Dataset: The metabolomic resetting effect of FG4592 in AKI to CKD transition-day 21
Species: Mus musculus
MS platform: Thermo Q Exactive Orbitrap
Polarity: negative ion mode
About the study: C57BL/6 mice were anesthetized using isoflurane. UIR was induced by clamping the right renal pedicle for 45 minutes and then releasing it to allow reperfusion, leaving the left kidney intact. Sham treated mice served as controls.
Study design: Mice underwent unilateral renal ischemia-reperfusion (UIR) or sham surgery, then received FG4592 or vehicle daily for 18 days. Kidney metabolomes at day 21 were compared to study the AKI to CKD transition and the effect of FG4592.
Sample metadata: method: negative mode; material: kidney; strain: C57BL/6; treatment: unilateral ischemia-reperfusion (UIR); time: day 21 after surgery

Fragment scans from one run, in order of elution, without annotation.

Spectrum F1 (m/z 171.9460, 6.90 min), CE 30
# s [> 50 %]
74.0232
# m [10–50 %]
115.9193,171.9459
# w [≤ 10 %]
99.9243,128.1067,130.0860,154.9463

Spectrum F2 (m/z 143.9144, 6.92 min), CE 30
# s [> 50 %]
99.9244
# m [10–50 %]
143.9144
# w [≤ 10 %]
74.0233,100.0754,100.9245

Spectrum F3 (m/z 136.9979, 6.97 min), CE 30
# s [> 50 %]
93.0331
# m [10–50 %]
93.0441,109.0029
# w [≤ 10 %]
94.0281

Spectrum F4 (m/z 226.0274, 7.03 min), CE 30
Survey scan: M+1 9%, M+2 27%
# s [> 50 %]
125.0151,179.0554
# m [10–50 %]
180.0589,181.0055,226.0282
# w [≤ 10 %]
59.0122,64.9744,114.0535,142.1620,161.0450,166.0158,181.0726

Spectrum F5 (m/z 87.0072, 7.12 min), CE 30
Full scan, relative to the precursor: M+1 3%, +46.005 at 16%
# s [> 50 %]
87.0072
# m [10–50 %]
59.0120

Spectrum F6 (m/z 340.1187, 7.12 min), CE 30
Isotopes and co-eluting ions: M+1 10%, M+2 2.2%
# s [> 50 %]
61.9868

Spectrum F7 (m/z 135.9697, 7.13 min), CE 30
# s [> 50 %]
92.0239,93.0330,135.9697
# m [10–50 %]
92.0491,93.0442,109.0031
# w [≤ 10 %]
99.9242,108.0441

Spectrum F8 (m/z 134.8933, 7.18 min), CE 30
# s [> 50 %]
92.0239,134.8935
# w [≤ 10 %]
107.0349

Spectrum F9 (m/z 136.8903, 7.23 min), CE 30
# s [> 50 %]
93.0331,136.8905
# m [10–50 %]
93.0442,109.0029
# w [≤ 10 %]
92.0491,94.0282,108.0439

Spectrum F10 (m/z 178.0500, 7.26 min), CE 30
# s [> 50 %]
134.0599
# m [10–50 %]
87.0072,161.0446,178.0495
# w [≤ 10 %]
59.0120,71.0119,85.0278,89.0225,106.0644,117.0174,135.0634

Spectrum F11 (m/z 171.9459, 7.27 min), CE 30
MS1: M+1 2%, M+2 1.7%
# s [> 50 %]
115.9195,154.9465,171.9460
# m [10–50 %]
74.0228,99.9245,111.0801,130.0861
# w [≤ 10 %]
93.0328,116.9193,127.0755,127.1108,128.0699,131.0812,144.0444

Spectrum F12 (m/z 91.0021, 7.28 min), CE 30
# s [> 50 %]
71.9142,74.9043
